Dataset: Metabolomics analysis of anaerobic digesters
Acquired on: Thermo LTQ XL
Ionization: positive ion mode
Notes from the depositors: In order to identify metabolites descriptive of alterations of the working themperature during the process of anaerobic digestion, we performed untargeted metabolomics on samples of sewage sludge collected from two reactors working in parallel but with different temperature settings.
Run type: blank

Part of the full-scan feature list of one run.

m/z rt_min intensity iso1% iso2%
124.095 22.80 9.7e3 - -
269.099 22.82 4.9e3 - -
398.002 22.83 1.8e4 - -
286.106 22.83 1.5e4 - -
449.216 22.83 1.1e4 - -
130.058 22.83 5.4e3 - -
123.091 22.85 3.7e5 - -
74.096 22.85 8.7e4 - -
164.114 22.85 5.7e4 - -
164.140 22.85 1.5e4 - -
59.073 22.86 6.3e3 - -
356.351 22.86 5.5e3 - -
194.623 22.86 4.9e3 - -
164.107 22.88 7.3e4 - -
164.097 22.88 1.0e4 - -
394.352 22.88 9.9e3 - -
199.188 22.88 5.6e3 - -
164.120 22.89 1.3e4 - -
164.092 22.89 1.1e4 - -
166.116 22.89 1.0e4 - -
419.276 22.89 7.3e3 - -
151.096 22.89 7.1e3 - -
69.044 22.89 6.0e3 - -
123.091 22.91 3.7e5 - -
164.125 22.91 1.1e4 - -
164.127 22.91 6.5e3 - -
131.162 22.91 5.7e3 - -
61.047 22.92 6.7e3 - -
165.109 22.94 2.8e5 - -
81.987 22.94 2.1e4 - -
155.154 22.94 1.3e4 - -
289.113 22.94 1.0e4 - -
274.237 22.94 6.7e3 - -
281.189 22.95 1.1e4 - -
95.060 22.95 7.1e3 - -
268.097 22.97 1.7e4 - -
372.347 22.97 9.6e3 - -
411.321 22.98 1.3e4 - -
164.106 23.00 6.5e4 - -
286.107 23.00 1.8e4 - -
164.079 23.00 1.7e4 - -
114.091 23.00 1.5e4 - -
124.086 23.00 1.1e4 - -
109.076 23.00 5.7e3 - -
267.171 23.01 6.1e3 - -
547.401 23.01 6.0e3 - -
164.097 23.03 1.2e4 - -
325.069 23.03 9.8e3 - -
124.095 23.03 9.0e3 - -
326.065 23.03 6.9e3 - -
80.993 23.03 6.4e3 - -
97.076 23.03 5.9e3 - -
268.098 23.05 1.8e4 - -
60.057 23.05 8.1e3 - -
67.029 23.05 6.6e3 - -
166.106 23.06 1.7e5 - -
345.170 23.06 5.3e3 - -
119.089 23.06 5.0e3 - -
204.141 23.09 9.5e3 - -
480.280 23.09 7.6e3 - -
79.990 23.11 6.3e3 - -
382.028 23.12 6.6e3 - -
59.062 23.14 7.3e3 - -
590.425 23.15 7.1e3 - -
164.103 23.17 2.3e4 - -
146.093 23.17 2.2e4 - -
326.067 23.17 1.4e4 - -
60.044 23.18 3.7e5 - -
222.163 23.18 1.8e4 - -
224.128 23.18 9.5e3 - -
419.276 23.18 7.6e3 - -
83.060 23.20 9.0e3 - -
77.004 23.20 5.4e3 - -
146.099 23.21 1.1e4 - -
151.096 23.21 9.6e3 - -
247.209 23.21 6.5e3 - -
480.278 23.21 6.3e3 - -
194.625 23.21 6.1e3 - -
95.060 23.21 5.2e3 - -
193.143 23.23 5.8e3 - -
289.113 23.23 5.5e3 - -
482.404 23.24 8.0e3 - -
82.052 23.26 6.5e3 - -
164.129 23.26 6.5e3 - -
183.047 23.26 6.0e3 - -
69.044 23.26 5.5e3 - -
79.990 23.27 5.8e3 - -
378.321 23.29 1.2e4 - -
146.980 23.29 8.0e3 - -
61.047 23.29 7.3e3 - -
60.057 23.29 6.4e3 - -
325.072 23.30 1.5e4 - -
114.091 23.30 1.1e4 - -
391.224 23.30 7.0e3 - -
172.152 23.30 5.8e3 - -
123.091 23.33 2.9e5 - -
406.202 23.33 1.3e4 - -
95.024 23.33 6.9e3 - -
59.059 23.35 1.8e4 - -
345.170 23.35 9.0e3 - -
130.058 23.35 8.0e3 - -
452.394 23.35 6.7e3 - -
262.201 23.35 5.3e3 - -
267.171 23.36 7.9e3 - -
124.094 23.38 1.3e4 - -
288.117 23.38 8.3e3 - -
465.732 23.38 6.3e3 - -
138.938 23.38 4.8e3 - -
192.141 23.39 3.1e4 - -
146.094 23.39 2.6e4 - -
104.106 23.39 9.6e3 - -
328.321 23.39 8.4e3 - -
79.029 23.39 5.6e3 - -
219.017 23.39 5.1e3 - -
168.123 23.41 5.3e3 - -
286.121 23.42 1.4e4 - -
114.893 23.42 5.8e3 - -
222.152 23.44 5.4e3 - -
112.895 23.45 2.5e4 - -
164.092 23.45 5.1e3 - -
60.063 23.47 2.4e4 - -
286.121 23.47 1.4e4 - -
123.091 23.48 3.3e5 - -
274.237 23.48 6.2e3 - -
158.153 23.48 5.5e3 - -
326.068 23.52 1.3e4 - -
120.966 23.52 8.8e3 - -
438.380 23.52 7.6e3 - -
247.209 23.52 6.6e3 - -
164.129 23.52 5.7e3 - -
325.072 23.55 1.2e4 - -
186.828 23.55 5.7e3 - -
170.128 23.56 2.4e4 - -
194.626 23.56 4.6e3 - -
56.049 23.58 9.6e3 - -
60.057 23.58 7.7e3 - -
194.117 23.58 6.7e3 - -
80.993 23.58 6.4e3 - -
289.113 23.58 6.3e3 - -
79.029 23.58 4.5e3 - -
69.044 23.59 5.7e3 - -
165.109 23.61 2.1e5 - -
297.990 23.62 4.9e3 - -
74.096 23.64 9.5e4 - -
268.097 23.64 1.7e4 - -
268.102 23.64 8.7e3 - -
526.430 23.64 8.4e3 - -
207.159 23.64 8.3e3 - -
463.302 23.64 7.0e3 - -
219.017 23.64 5.1e3 - -
233.078 23.64 4.6e3 - -
455.346 23.65 1.4e4 - -
146.093 23.68 2.0e4 - -
95.060 23.68 8.3e3 - -
123.091 23.70 2.6e5 - -
96.921 23.70 7.4e3 - -
166.116 23.70 7.0e3 - -
286.106 23.71 1.3e4 - -
81.044 23.71 1.0e4 - -
286.122 23.71 9.3e3 - -
164.123 23.71 7.7e3 - -
567.328 23.71 6.8e3 - -
123.091 23.74 2.3e5 - -
158.153 23.76 5.7e3 - -
399.999 23.77 1.2e4 - -
120.966 23.77 9.9e3 - -
267.172 23.77 7.8e3 - -
67.029 23.77 4.5e3 - -
194.117 23.77 4.4e3 - -
64.015 23.79 8.1e4 - -
286.108 23.79 1.7e4 - -
83.060 23.79 9.4e3 - -
79.029 23.79 7.2e3 - -
207.159 23.79 7.1e3 - -
262.200 23.79 5.2e3 - -
140.001 23.80 4.8e4 - -
172.152 23.80 4.6e3 - -
117.113 23.82 9.1e4 - -
167.110 23.82 9.6e3 - -
406.202 23.83 1.0e4 - -
326.067 23.83 1.0e4 - -
289.113 23.83 9.2e3 - -
468.388 23.83 6.7e3 - -
69.044 23.83 5.4e3 - -
382.027 23.83 4.8e3 - -
325.072 23.85 1.1e4 - -
496.420 23.85 6.0e3 - -
155.153 23.86 4.7e3 - -
60.044 23.88 3.6e5 2 -
356.352 23.88 7.1e3 - -
201.026 23.88 5.1e3 - -
60.044 23.91 6.8e3 - -
123.091 23.92 2.5e5 - -
82.052 23.92 6.3e3 - -
287.116 23.94 8.0e4 - -
165.965 23.94 4.7e3 - -
59.061 23.96 1.8e4 - -
590.424 23.96 7.8e3 - -
124.094 23.97 1.1e4 - -
463.302 23.97 7.2e3 - -
